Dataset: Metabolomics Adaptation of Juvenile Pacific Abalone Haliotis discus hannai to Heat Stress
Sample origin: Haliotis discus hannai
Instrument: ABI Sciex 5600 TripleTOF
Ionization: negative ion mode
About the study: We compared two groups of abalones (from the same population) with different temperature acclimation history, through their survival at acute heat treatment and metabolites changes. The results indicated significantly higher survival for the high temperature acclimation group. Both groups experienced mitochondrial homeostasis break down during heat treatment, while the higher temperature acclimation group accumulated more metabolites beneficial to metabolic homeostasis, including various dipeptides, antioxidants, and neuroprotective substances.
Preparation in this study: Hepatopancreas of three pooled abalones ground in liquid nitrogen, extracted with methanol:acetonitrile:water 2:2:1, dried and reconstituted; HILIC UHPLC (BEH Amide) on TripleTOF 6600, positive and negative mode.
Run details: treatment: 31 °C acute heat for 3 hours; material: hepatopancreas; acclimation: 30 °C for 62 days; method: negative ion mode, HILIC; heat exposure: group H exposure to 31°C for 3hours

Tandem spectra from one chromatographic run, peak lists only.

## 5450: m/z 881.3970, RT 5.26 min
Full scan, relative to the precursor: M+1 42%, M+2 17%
**ABUNDANT (>30%)** 113.0222 127.0392 145.0531 161.0457 193.0749 277.0920 321.1208 515.2056 547.2189 675.2894 821.3342
**LESS ABUNDANT (5-30%)** 85.0315 100.0141 101.0201 109.0318 120.1192 141.0095 147.9326 152.0355 156.9929 159.0704 305.1202 353.1409 481.1841 516.1886 587.9132 596.8780 623.1089 623.8492 655.2816 659.2446 659.3493 661.9644 668.9210 703.1871 703.3659

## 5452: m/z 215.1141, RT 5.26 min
**ABUNDANT (>30%)** 41.9987 59.0147 87.0127 90.9696 98.0632 114.0630 115.0029 116.9476 125.0764 145.9922 153.0874 155.0340 169.0941 171.1598 197.1144

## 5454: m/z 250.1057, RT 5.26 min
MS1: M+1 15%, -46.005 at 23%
**ABUNDANT (>30%)** 61.9921 84.0483 96.0502 98.0604 99.0062 100.0436 110.0216 124.0099 126.0606 130.0328 140.0366 162.0477 178.0450 179.0608
**LESS ABUNDANT (5-30%)** 58.0321 59.0104 63.9603 70.0286 71.0531 74.0296 78.9614 79.9799 82.0326 87.0074 95.0515 119.0466 138.0498 141.0462 144.0562 150.0872 152.0095 153.0022 156.0628 175.0239 193.0827 217.1041

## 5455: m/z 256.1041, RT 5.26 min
**ABUNDANT (>30%)** 79.9535 124.0084 250.1472
**LESS ABUNDANT (5-30%)** 42.0042 61.9865 72.9946 80.9670 82.0365 83.0502 88.0381 97.0651 98.0228 110.0098 110.9995 113.0207 126.0133 136.0116 137.0773 141.0245 152.0442 157.0052 162.0566 164.9876 166.0235 176.0311 179.1267 191.9966 193.1296 194.0897 220.0023 220.1399 228.9247 238.1610

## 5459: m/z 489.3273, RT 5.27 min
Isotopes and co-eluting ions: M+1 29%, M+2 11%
**ABUNDANT (>30%)** 61.9898 80.9632 109.0362 124.0052 128.0358 141.0612 158.9836 162.0817 163.0438 171.0716 176.0554 200.0473 201.0602 202.0518 210.0661 217.1103 220.0815 246.9767 280.1038 325.0664 328.9698 329.1814 330.0821 334.1310 335.1027 353.1779 356.1420 363.1108 365.0764 368.2139 369.0746 370.2229 402.2250 409.1398 410.1922 445.1582

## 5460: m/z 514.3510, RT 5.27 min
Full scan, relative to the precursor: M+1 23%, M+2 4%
**ABUNDANT (>30%)** 61.9876
**LOW ABUNDANCE (<5%)** 452.3385

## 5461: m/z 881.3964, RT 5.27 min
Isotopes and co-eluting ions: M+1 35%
**ABUNDANT (>30%)** 61.9876 145.0514 161.0439 193.0690 277.0944 321.1108 452.3295 515.1993 675.2858
**LESS ABUNDANT (5-30%)** 83.0476 85.0341 89.0206 113.0222 122.9730 126.9046 127.0392 199.0329 217.0130 257.1479 258.0636 276.0264 306.0709 353.1383 514.2365 547.2222 558.8915 601.2152 623.9791 625.1381 661.9608 679.0377 684.3580 700.2759 708.1932 821.3301 881.3832

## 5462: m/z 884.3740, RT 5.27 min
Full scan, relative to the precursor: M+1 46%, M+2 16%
**ABUNDANT (>30%)** 61.9898
**LESS ABUNDANT (5-30%)** 81.0378 99.0495 127.0376 129.0428 141.0095 145.0531 161.0439 162.9452 223.0623 233.0231 239.0966 243.0547 277.1037 278.0941 280.0897 321.0906 324.1144 370.1715 417.1060 435.1664 516.1982 518.1956 549.2063 557.3245 595.1420 644.1523 675.2858 678.4995 679.2428 682.9066 695.8316 724.8459 726.9246 760.7771 881.5626

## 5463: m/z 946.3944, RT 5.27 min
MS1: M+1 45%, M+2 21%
**ABUNDANT (>30%)** 124.0068
**LESS ABUNDANT (5-30%)** 79.9547 125.8682 141.0612 156.9911 181.0578 182.0064 225.0712 245.0283 288.0597 302.1083 303.1033 304.0386 307.9275 403.0766 404.1777 504.9479 513.2649 645.0800 686.0501 700.9678 701.8834 706.0295 708.0436 725.0994 750.9097 755.8624 762.2081 782.9213 825.0153 827.3500 848.9409 856.7836 862.9566 884.3395 884.5317

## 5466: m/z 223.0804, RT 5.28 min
**ABUNDANT (>30%)** 59.0124 61.9909 78.9213 80.9630 109.0257 135.9999 141.0710 149.0129
**LESS ABUNDANT (5-30%)** 42.0023 57.9763 66.0038 74.9915 75.9596 79.9898 83.0129 90.9708 96.9640 101.0058 107.0436 119.0495 121.0295 125.0102 135.0461 153.0037 163.0382 177.0092 179.0361 182.9230 187.9944 195.1343 196.0088 205.0650

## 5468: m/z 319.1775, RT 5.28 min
**ABUNDANT (>30%)** 61.9875
**LESS ABUNDANT (5-30%)** 59.0146 141.0610
**LOW ABUNDANCE (<5%)** 45.9927 60.0152 68.0169 68.9963 83.0513 85.0301 87.0073 112.0084 118.9897 122.9775 125.0558 129.0106 130.0518 131.9369 142.0475 149.0387 156.9240 157.0719 158.9514 167.0370 169.1559 171.0768 172.9734 175.0236 220.8887 225.0540 231.1303 239.1571 257.1452

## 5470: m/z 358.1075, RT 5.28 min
**ABUNDANT (>30%)** 46.9969 59.0157 60.0152 70.0308 78.9575 86.0296 95.9550 96.9584 98.0268 100.0013 100.9394 102.0565 110.9846 113.0206 119.0173 120.9630 124.0364 125.0023 152.9898 155.0827 166.0432 171.0088 173.0880 174.0619 176.0477 192.0294 210.9894 211.1425 213.0356 220.0207 226.0248 229.1434 240.0882 244.0566 254.0582 340.1607

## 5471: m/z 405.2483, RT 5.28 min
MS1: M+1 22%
**ABUNDANT (>30%)** 59.0135 61.9920 96.9570 141.0710 163.0508 225.0224 239.1810 245.0455 260.0876
**LESS ABUNDANT (5-30%)** 86.0048 98.9571 100.0364 111.0216 114.0118 116.0510 124.0066 128.0324 131.0329 139.0884 140.0680 144.1218 145.0478 151.0924 224.0769 248.9813 253.0490 262.2542 263.0149 265.1570 277.1033 278.2062 280.1198 282.1321 283.1834 286.0688 297.2013

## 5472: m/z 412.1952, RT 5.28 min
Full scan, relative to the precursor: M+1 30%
**ABUNDANT (>30%)** 59.9728 61.9886 72.9909 85.0288 88.0393 98.9906 108.0477 109.0375 113.0251 114.0313 124.0035 130.0534 141.0610 152.9863 196.0069 197.1181 215.1329 242.0891 243.1332 247.0249 248.0221 254.0045 262.3134 266.1419 268.9255 278.0656 293.1981 295.1987 305.0142 311.1734 323.1735 324.0533 334.1202 338.1834 367.0762 395.0472

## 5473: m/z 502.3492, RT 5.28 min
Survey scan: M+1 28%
**ABUNDANT (>30%)** 61.9875
**LESS ABUNDANT (5-30%)** 68.0111 75.0000 83.0501 87.0073 89.0284 99.0046 113.0310 126.0588 127.0738 141.0209 143.0726 144.0611 145.0512 146.0447 154.0589 162.0779 167.0479 176.0570 181.0613 196.0344 196.9642 200.0470 204.0359 210.9976 283.1622 295.1552 296.0540 314.1278 322.9664 328.0982 329.0534 332.2195 336.0057 442.3008 458.2088

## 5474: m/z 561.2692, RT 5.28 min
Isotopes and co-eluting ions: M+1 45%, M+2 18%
**ABUNDANT (>30%)** 61.9875 153.1063 161.0525 169.0627 197.0924 199.0722 214.0665 241.0930 283.0747 302.8778 328.1491 332.1247 370.1331 411.1542 498.2935 543.1952
**LESS ABUNDANT (5-30%)** 61.0199 72.9969 79.9571 87.0099 379.0952 381.0349 385.1552 398.1677 405.0619 413.1198 424.1349 427.2256 432.1808 444.1707 446.1691 453.1182 458.2690 471.2596 474.2418 476.0491

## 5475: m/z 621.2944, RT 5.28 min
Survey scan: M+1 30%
**ABUNDANT (>30%)** 319.1114
**LESS ABUNDANT (5-30%)** 72.9969 96.9570 110.9860 124.0082 140.0796 141.0143 143.9868 147.0211 153.1115 154.0502 158.0544 168.0338 169.0573 179.0549 191.0220 197.0530 216.0408 335.1279 338.3643 338.8065 343.0385 343.9214 379.9576 388.7156 398.9364 401.9680 406.9307 417.1398 433.2331 439.9986 440.2639 452.3139 456.0695 460.7995 561.2453

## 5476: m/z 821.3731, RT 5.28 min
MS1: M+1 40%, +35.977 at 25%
**ABUNDANT (>30%)** 113.0236 127.0421 145.0495 161.0436 179.0493 193.0726 277.0986 319.0963 321.1078 603.0695 621.1836 675.2482 777.3621
**LESS ABUNDANT (5-30%)** 99.0074 101.0227 109.0272 148.1222 180.0680 195.0597 206.0059 223.0683 238.0977 353.0691 365.0275 416.9045 423.1659 436.2071 463.9119 483.1613 515.1570 553.2472 586.9348 601.2384 603.8912 623.3149 641.9098

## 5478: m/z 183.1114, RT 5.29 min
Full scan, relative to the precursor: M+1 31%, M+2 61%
**ABUNDANT (>30%)** 41.9996 43.0037 58.0320 59.0157 61.9886 68.0157 68.9986 79.9898 81.0490 84.0468 95.0130 109.0169 122.9775 137.0294 149.0043

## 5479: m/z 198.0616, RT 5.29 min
**ABUNDANT (>30%)** 41.9977 57.9731 59.0114 67.0273 86.0413 89.0138 92.0557 95.0514 96.0459 96.9557 102.0621 110.9994 112.0084 126.0509 127.0200 137.0146 137.9373 139.0188 161.9634 167.9919 179.9719

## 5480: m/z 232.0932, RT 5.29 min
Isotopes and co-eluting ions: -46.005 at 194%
**ABUNDANT (>30%)** 73.0149 74.0235 78.9213 94.0320 95.0555 100.0125 105.0480 118.0274 124.0051 145.0325 145.9920 154.0450 161.0347 166.0504 168.0811 171.1026 172.1132 188.0329

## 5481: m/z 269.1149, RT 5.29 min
**ABUNDANT (>30%)** 41.9996 43.0009 59.0103 61.9920 62.9717 69.0360 70.0261 77.9729 79.0175 79.9571 80.9643 83.0501 89.0204 95.0527 100.9874 112.0382 113.0594 119.0372 120.0189 123.0539 124.0051 126.0557 135.0886 135.9983 139.0304 148.0658 153.0246 154.0816 155.1143 167.0206 169.0463 188.9803 189.1252 197.1062 206.9934 250.8964

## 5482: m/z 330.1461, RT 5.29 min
**ABUNDANT (>30%)** 59.0124 61.9886 67.0572 72.9897 78.9575 82.0681 82.9617 85.0288 96.0432 113.9997 119.9789 125.0306 126.0162 140.0297 141.0643 148.0760 149.0266 153.0628 156.0257 168.0301 172.0727 175.9917 177.9940 181.0575 184.0671 205.0107 207.1390 209.0161 216.0697 217.0127 226.1093 233.0034 240.0882 252.1735 259.1072 269.1283

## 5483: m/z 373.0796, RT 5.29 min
**ABUNDANT (>30%)** 55.0159 59.0114 61.9897 78.9163 83.0501 87.0191 88.0130 91.0218 96.0046 96.9653 110.0288 112.0188 113.0161 124.0082 128.0388 133.0190 138.0661 145.0613 151.0319 156.9451 165.9888 174.9902 183.0237 186.0783 187.1302 197.1161 204.9785 214.0645 228.0703 237.0818 241.1323 267.1034 279.1798 284.1657 288.0974 311.1684

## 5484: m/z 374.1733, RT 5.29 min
**ABUNDANT (>30%)** 59.0114 60.0174 61.9953 79.9534 87.0099 96.9598 99.0046 110.9816 116.0026 124.0082 128.0340 142.0441 148.0760 151.0078 155.0250 158.9638 170.0454 173.1380 179.0606 205.0670 224.0811 225.0477 240.1230 247.0735 249.0833 257.0055 260.0808 263.0833 265.0358 267.1103 268.1724 272.0549 273.0339 279.1657 315.1648 358.0082

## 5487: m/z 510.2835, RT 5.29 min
**ABUNDANT (>30%)** 61.9920 79.9559 83.0181 111.0053 124.0066 125.0039 126.0068 132.0240 142.0491 171.0070 172.0764 173.1047 196.0541 198.0583 210.0759 214.0830 223.1312 224.0643 228.0725 260.0990 266.0800 277.1173 278.1570 297.0971 323.0194 325.0127 338.1317 348.0934 357.0676 369.1794 412.2234 422.1807 423.1312 427.7980 429.9487 477.1719

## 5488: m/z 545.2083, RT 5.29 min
**ABUNDANT (>30%)** 61.9886
**LESS ABUNDANT (5-30%)** 90.9856 97.0996 101.0241 113.0266 124.0066 127.0564 153.9996 163.0526 170.9445 176.0905 179.0549 189.0923 191.0181 201.0261 205.0811 283.0699 286.9203 299.0162 319.0511 325.1800 339.0730 347.8968 351.1388 359.0433 372.2287 381.1007 382.0642 410.0977 416.2133 425.1658 480.9676 482.2166 483.2633 497.2808 527.2488

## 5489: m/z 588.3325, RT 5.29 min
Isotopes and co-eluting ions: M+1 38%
**ABUNDANT (>30%)** 124.0082 135.9737 284.1444 484.2090 544.2208
**LESS ABUNDANT (5-30%)** 61.9875 114.0208 125.0322 141.0193 147.0143 151.8499 154.0537 160.0412 171.0419 179.0530 180.0661 184.0709 203.0315 218.0553 222.0201 244.0478 254.0806 256.1546 285.1283 286.9679 437.2056 442.1767 446.2552 467.2018 471.2870 483.4178 514.3026 526.8552 528.1334 545.1917 570.2266

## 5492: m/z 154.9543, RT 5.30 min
**ABUNDANT (>30%)** 59.0136
**LESS ABUNDANT (5-30%)** 76.9698
**LOW ABUNDANCE (<5%)** 41.0029 41.9969 52.0194 55.0211 57.0322 57.9796 59.9663 65.0166 67.0181 68.0262 68.9987 79.0150 79.9559 83.0156 84.9732 94.9775 96.9557 98.0394 98.9502 110.9980 136.9341

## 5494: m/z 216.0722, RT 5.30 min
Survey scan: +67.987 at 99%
**ABUNDANT (>30%)** 41.9996 68.0135 70.0321 72.0098 86.0257 88.0407 97.0429 98.0297 100.0407 115.0526 138.0398 154.0678
**LESS ABUNDANT (5-30%)** 55.0180 59.0125 61.9865 73.0426 74.0260 81.9550 83.0476 85.0457 96.0308 109.0420 114.0974 126.0921 126.9092 128.0262 137.0147 142.0157 144.1118 153.8934 156.0294 183.0391
